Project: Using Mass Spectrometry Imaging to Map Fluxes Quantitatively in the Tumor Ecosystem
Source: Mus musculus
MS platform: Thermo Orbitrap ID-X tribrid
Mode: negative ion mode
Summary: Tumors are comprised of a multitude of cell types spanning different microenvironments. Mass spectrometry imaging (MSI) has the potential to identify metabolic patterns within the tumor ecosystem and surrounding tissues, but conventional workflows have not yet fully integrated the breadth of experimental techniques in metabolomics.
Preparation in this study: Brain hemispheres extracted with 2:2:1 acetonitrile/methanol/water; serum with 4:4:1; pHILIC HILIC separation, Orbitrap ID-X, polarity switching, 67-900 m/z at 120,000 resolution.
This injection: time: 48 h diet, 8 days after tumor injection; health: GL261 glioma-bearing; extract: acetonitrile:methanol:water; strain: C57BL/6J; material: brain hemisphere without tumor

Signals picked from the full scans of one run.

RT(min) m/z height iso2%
6.02 135.030 4.5e3 -
6.02 124.019 3.0e3 -
6.02 368.037 2.9e3 -
6.02 403.556 2.6e3 -
6.02 123.994 2.4e3 -
6.05 721.093 2.9e4 -
6.05 346.043 2.6e4 -
6.05 236.000 2.6e4 -
6.05 161.045 2.5e4 -
6.05 124.003 2.0e4 -
6.05 846.119 2.0e4 -
6.05 271.004 1.8e4 -
6.05 693.113 1.7e4 -
6.05 124.002 1.4e4 -
6.05 110.983 7.8e3 -
6.05 249.014 7.4e3 -
6.05 708.081 6.6e3 -
6.05 93.973 6.0e3 -
6.05 708.072 5.4e3 -
6.05 211.001 3.8e3 -
6.05 751.077 3.2e3 -
6.05 123.595 3.2e3 -
6.05 769.708 2.6e3 -
6.08 693.122 2.8e4 -
6.08 818.137 1.5e4 -
6.08 749.084 1.4e4 -
6.08 167.997 1.2e4 -
6.08 611.046 1.1e4 -
6.08 486.028 8.6e3 -
6.08 86.514 8.3e3 -
6.08 149.987 7.0e3 -
6.11 125.004 2.9e4 -
6.11 506.125 2.7e4 -
6.11 152.996 2.1e4 -
6.11 79.956 1.9e4 -
6.11 88.039 1.4e4 -
6.11 124.012 1.1e4 -
6.11 96.970 9.2e3 -
6.11 94.979 8.9e3 -
6.11 124.014 7.0e3 -
6.11 92.022 7.0e3 -
6.11 123.998 4.9e3 -
6.11 79.960 4.3e3 -
6.11 633.138 2.4e3 -
6.11 78.962 2.0e3 -
6.13 603.161 1.5e4 -
6.13 226.049 1.1e4 -
6.13 181.027 9.9e3 -
6.13 124.001 5.9e3 -
6.13 79.960 2.3e3 -
6.16 242.080 3.4e4 -
6.16 302.101 2.8e4 -
6.16 664.120 1.4e4 -
6.16 316.117 7.7e3 -
6.16 277.059 7.2e3 -
6.16 241.072 7.1e3 -
6.16 477.126 6.2e3 -
6.16 125.018 1.9e3 -
6.19 386.146 2.8e4 -
6.19 131.059 2.6e4 -
6.19 563.180 1.7e4 -
6.19 255.077 1.2e4 -
6.19 331.555 8.1e3 -
6.19 608.193 7.5e3 -
6.19 111.020 2.7e3 -
6.22 218.067 2.8e4 -
6.22 153.036 2.0e4 -
6.22 283.114 2.0e4 -
6.22 112.985 1.7e4 -
6.22 288.066 1.5e4 -
6.22 103.039 1.5e4 -
6.22 126.905 1.4e4 -
6.22 97.028 9.6e3 -
6.22 152.044 9.5e3 -
6.22 145.014 8.2e3 -
6.22 83.025 7.9e3 -
6.22 87.009 7.2e3 -
6.22 105.936 6.7e3 -
6.22 74.991 6.0e3 -
6.22 114.936 5.3e3 -
6.22 148.040 4.2e3 -
6.22 178.051 4.1e3 -
6.22 133.014 3.6e3 -
6.25 403.149 3.0e4 -
6.25 699.286 2.6e4 -
6.25 830.357 2.1e4 -
6.25 76.519 1.6e4 -
6.25 123.902 1.5e4 -
6.25 328.059 1.2e4 -
6.25 744.232 1.1e4 -
6.25 103.003 9.3e3 -
6.25 254.079 9.3e3 -
6.25 125.900 8.9e3 -
6.25 153.532 7.7e3 -
6.25 210.088 7.1e3 -
6.25 125.899 4.3e3 -
6.25 162.982 1.9e3 -
6.28 173.496 2.6e4 -
6.28 293.099 2.2e4 -
6.28 146.041 2.2e4 -
6.28 152.532 2.0e4 -
6.28 277.116 1.7e4 -
6.28 146.040 1.4e4 -
6.28 96.978 1.2e4 -
6.28 127.051 1.2e4 -
6.28 299.098 1.2e4 -
6.28 98.025 7.8e3 -
6.28 173.009 5.8e3 -
6.28 271.061 5.5e3 -
6.28 146.001 5.0e3 -
6.28 73.567 4.1e3 -
6.28 107.934 3.1e3 -
6.28 202.079 1.5e3 -
6.30 540.056 1.7e4 -
6.30 144.067 1.3e4 -
6.30 71.014 6.4e3 -
6.30 146.057 5.6e3 -
6.30 170.046 4.2e3 -
6.30 493.109 2.4e3 -
6.33 168.028 2.7e4 -
6.33 145.061 2.5e4 -
6.33 146.054 1.1e4 -
6.33 146.055 9.8e3 -
6.33 146.034 5.5e3 -
6.33 146.087 4.9e3 -
6.33 145.937 2.7e3 -
6.36 129.019 1.4e4 -
6.36 231.063 1.3e4 -
6.36 156.946 7.5e3 -
6.36 189.040 6.1e3 -
6.36 121.041 5.7e3 -
6.36 145.518 3.8e3 -
6.36 245.972 3.7e3 -
6.36 331.054 3.5e3 -
6.36 146.091 2.1e3 -
6.39 85.030 7.2e3 -
6.39 253.131 5.2e3 -
6.39 146.002 4.2e3 -
6.39 183.971 3.3e3 -
6.39 221.067 2.7e3 -
6.39 87.004 2.6e3 -
6.42 261.073 6.9e3 -
6.48 146.059 2.7e4 -
6.48 112.040 1.6e4 -
6.48 95.980 1.6e4 -
6.48 167.044 1.5e4 -
6.48 96.969 1.3e4 -
6.48 96.977 1.2e4 -
6.48 101.072 9.8e3 -
6.48 104.043 8.6e3 -
6.48 123.902 6.9e3 -
6.48 82.030 3.5e3 -
6.51 89.024 2.8e4 -
6.51 131.046 1.8e4 -
6.51 131.054 1.5e4 -
6.51 116.071 3.6e3 -
6.54 101.024 1.4e4 -
6.54 87.009 7.1e3 -
6.54 365.135 4.8e3 -
6.54 387.045 4.8e3 -
6.54 142.051 4.2e3 -
6.56 78.958 2.5e4 -
6.56 182.058 2.2e4 -
6.56 114.019 1.7e4 -
6.56 71.014 1.7e4 -
6.56 174.095 1.5e4 -
6.56 126.905 1.2e4 -
6.56 174.061 8.5e3 -
6.56 173.354 7.3e3 -
6.56 174.074 6.3e3 -
6.56 357.107 6.2e3 -
6.56 174.005 6.0e3 -
6.56 173.899 5.4e3 -
6.56 99.020 5.0e3 -
6.56 174.111 4.3e3 -
6.56 173.953 4.1e3 -
6.56 101.061 2.6e3 -
6.56 72.009 2.4e3 -
6.56 87.045 2.1e3 -
6.59 244.059 3.3e4 -
6.59 173.494 3.0e4 -
6.59 160.061 2.4e4 -
6.59 196.022 1.9e4 -
6.59 173.984 1.7e4 -
6.59 174.097 1.3e4 -
6.59 533.155 8.8e3 -
6.59 174.059 8.0e3 -
6.59 174.020 6.6e3 -
6.59 174.017 5.2e3 -
6.59 174.063 4.5e3 -
6.59 174.067 4.5e3 -
6.59 122.985 4.4e3 -
6.59 174.012 3.9e3 -
6.59 228.064 3.7e3 -
6.59 91.040 3.7e3 -
6.59 149.047 1.7e3 -
6.62 117.019 2.3e4 -
6.62 168.043 1.2e4 -
6.62 70.030 4.9e3 -
6.62 174.730 4.6e3 -
6.62 84.045 3.9e3 -
6.62 95.962 2.8e3 -
6.65 174.033 3.3e4 -
6.65 112.051 2.1e4 -
6.65 174.032 2.0e4 -
6.65 171.006 1.8e4 -
6.65 83.025 7.5e3 -
6.65 92.022 7.1e3 -
6.65 329.060 7.1e3 -
6.65 78.967 5.9e3 -
6.65 131.035 5.0e3 -
6.65 273.965 5.0e3 -
6.65 320.987 4.7e3 -
6.65 96.985 4.4e3 -
6.65 86.025 2.9e3 -
6.68 118.022 1.2e4 -
6.68 73.029 1.0e4 -
6.68 75.962 9.4e3 -
6.68 104.043 9.2e3 -
6.68 77.970 7.3e3 -
6.68 224.023 2.8e3 -
6.68 96.009 2.1e3 -
6.71 78.958 3.2e4 -
6.71 74.024 1.2e4 -
6.71 154.012 8.3e3 -
6.71 121.029 3.3e3 -
6.73 177.040 1.4e4 -
6.73 766.098 1.0e4 -
6.73 254.698 6.1e3 -
6.73 557.082 2.6e3 -
6.76 382.550 2.8e4 -
6.76 346.055 2.0e4 -
6.76 99.009 1.9e4 -
6.76 124.007 1.8e4 -
6.76 104.034 1.5e4 -
6.76 343.020 1.0e4 -
6.76 304.044 8.9e3 -
6.76 212.962 7.3e3 -
6.76 79.957 5.8e3 -
6.76 214.042 5.5e3 -
6.76 382.100 3.6e3 -
6.76 111.020 3.1e3 -
6.76 498.073 2.6e3 -
6.76 270.931 1.9e3 -
6.76 237.057 1.7e3 -
6.79 112.051 2.2e4 -
6.79 93.001 2.2e4 -
6.79 386.063 1.5e4 -
6.79 495.044 8.3e3 -
6.79 105.038 6.7e3 -
6.79 129.019 4.7e3 -
6.79 248.984 3.7e3 -
6.79 135.029 3.7e3 -
6.79 247.049 2.4e3 -
6.79 326.960 2.3e3 -
6.79 102.020 1.9e3 -
6.79 125.900 1.8e3 -
6.82 225.098 2.7e4 -
6.82 104.034 2.6e4 -
6.82 75.962 1.0e4 -
6.82 140.011 7.0e3 -
6.82 152.996 6.3e3 -
6.82 300.050 6.0e3 -
6.82 230.022 3.7e3 -
6.82 205.035 2.8e3 -
6.82 115.040 2.5e3 -
6.82 397.115 2.4e3 -
6.82 444.065 2.3e3 -
6.82 87.003 2.2e3 -
6.82 229.083 2.0e3 -
6.82 107.934 1.6e3 -
6.82 539.087 1.5e3 -
6.85 116.928 1.8e4 -
6.85 134.017 1.8e4 -
6.85 274.104 1.6e4 -
6.85 211.001 1.6e4 -
6.85 174.956 1.2e4 -
6.85 130.062 1.1e4 -
6.85 236.030 9.7e3 -
6.85 194.906 9.3e3 -
6.85 444.068 9.1e3 -
6.85 175.024 8.8e3 -
6.85 207.051 8.7e3 -
6.85 172.958 6.9e3 -
6.85 145.014 6.8e3 -
6.85 300.049 6.1e3 -
6.85 118.918 5.1e3 -
6.85 173.009 4.9e3 -
6.85 99.020 3.6e3 -
6.85 121.041 3.5e3 -
6.85 233.078 3.1e3 -
6.85 80.975 3.0e3 -
6.85 237.124 3.0e3 -
6.85 189.040 2.9e3 -
6.85 388.012 2.7e3 -
6.85 93.009 2.3e3 -
6.85 124.040 2.0e3 -
6.85 188.056 1.7e3 -
6.88 168.990 3.2e4 -
6.88 214.044 1.4e4 -
6.88 166.054 1.2e4 -
6.88 253.050 9.7e3 -
6.88 428.026 5.9e3 -
6.88 303.053 3.8e3 -
6.88 250.093 3.7e3 -
6.88 307.115 3.5e3 -
6.88 235.046 3.5e3 -
6.88 328.981 3.3e3 -
6.88 130.023 3.2e3 -
6.88 164.028 3.0e3 -
6.88 270.968 2.6e3 -
6.88 144.975 2.4e3 -
6.88 117.928 2.0e3 -
6.88 138.980 1.8e3 -
6.88 284.267 1.8e3 -
6.88 143.107 1.7e3 -
6.91 85.029 8.5e3 -
6.91 75.008 4.0e3 -
6.91 317.028 2.7e3 -
6.91 133.006 1.7e3 -
6.91 169.011 1.6e3 -
6.91 324.945 1.5e3 -
6.94 147.027 2.3e4 -
6.94 154.947 9.8e3 -
6.94 99.926 7.8e3 -
6.94 258.038 4.3e3 -
6.94 121.029 3.1e3 -
6.94 171.041 2.0e3 -
6.94 232.925 1.9e3 -
6.94 149.046 1.7e3 -
6.97 267.036 2.6e4 -
6.97 112.985 1.4e4 -
6.97 126.905 9.9e3 -
6.97 154.996 8.6e3 -
6.97 75.008 8.3e3 -
6.97 174.088 7.8e3 -
6.97 278.528 7.0e3 -
6.97 239.034 6.8e3 -
6.97 232.939 5.9e3 -
6.97 580.048 5.9e3 -
6.97 303.012 5.4e3 -
6.97 100.986 4.4e3 -
6.97 131.083 3.9e3 -
6.97 147.026 3.9e3 -
6.97 78.967 3.7e3 -
6.97 133.021 3.3e3 -
6.97 133.007 3.2e3 -
6.97 133.024 2.9e3 -
6.97 133.003 2.8e3 -
6.97 234.923 2.3e3 -
6.97 90.971 2.1e3 -
6.97 323.092 1.6e3 -
6.97 132.556 1.5e3 -
7.00 101.024 2.6e4 -
7.00 193.035 1.4e4 -
7.00 95.980 1.2e4 -
7.00 146.046 1.0e4 -
7.00 172.958 6.2e3 -
7.00 259.023 4.6e3 -
7.04 93.001 2.3e4 -
7.04 275.125 1.9e4 -
7.04 302.534 1.8e4 -
7.04 67.342 7.7e3 -
7.04 174.947 6.2e3 -
7.04 161.009 4.5e3 -
7.04 67.342 4.5e3 -
7.04 334.126 4.2e3 -
7.04 303.035 2.4e3 -
7.04 257.114 1.7e3 -
7.07 243.028 9.0e3 -
7.07 158.924 6.5e3 -
7.07 613.136 5.8e3 -
7.07 173.016 5.4e3 -
7.07 98.973 4.1e3 -
7.07 542.994 2.9e3 -
7.07 267.073 1.9e3 -
7.10 445.017 2.1e4 -
7.10 78.956 6.9e3 -
7.10 122.907 5.1e3 -
7.10 118.951 3.7e3 -
7.10 78.976 2.1e3 -
7.13 176.933 1.1e4 -
7.13 610.794 5.0e3 -
7.13 337.092 4.5e3 -
7.13 194.941 3.8e3 -
7.13 198.918 2.9e3 -
7.13 194.938 2.6e3 -
7.13 105.019 1.9e3 -
7.13 78.941 1.7e3 -
7.16 80.963 2.6e4 -
7.16 390.901 2.0e4 -
7.16 98.974 1.7e4 -
7.16 512.826 1.5e4 -
7.16 531.922 1.1e4 -
7.16 219.978 1.1e4 -
7.16 196.951 1.0e4 -
7.16 433.944 9.8e3 -
7.16 610.802 9.7e3 -
7.16 335.966 9.5e3 -
7.16 531.916 9.2e3 -
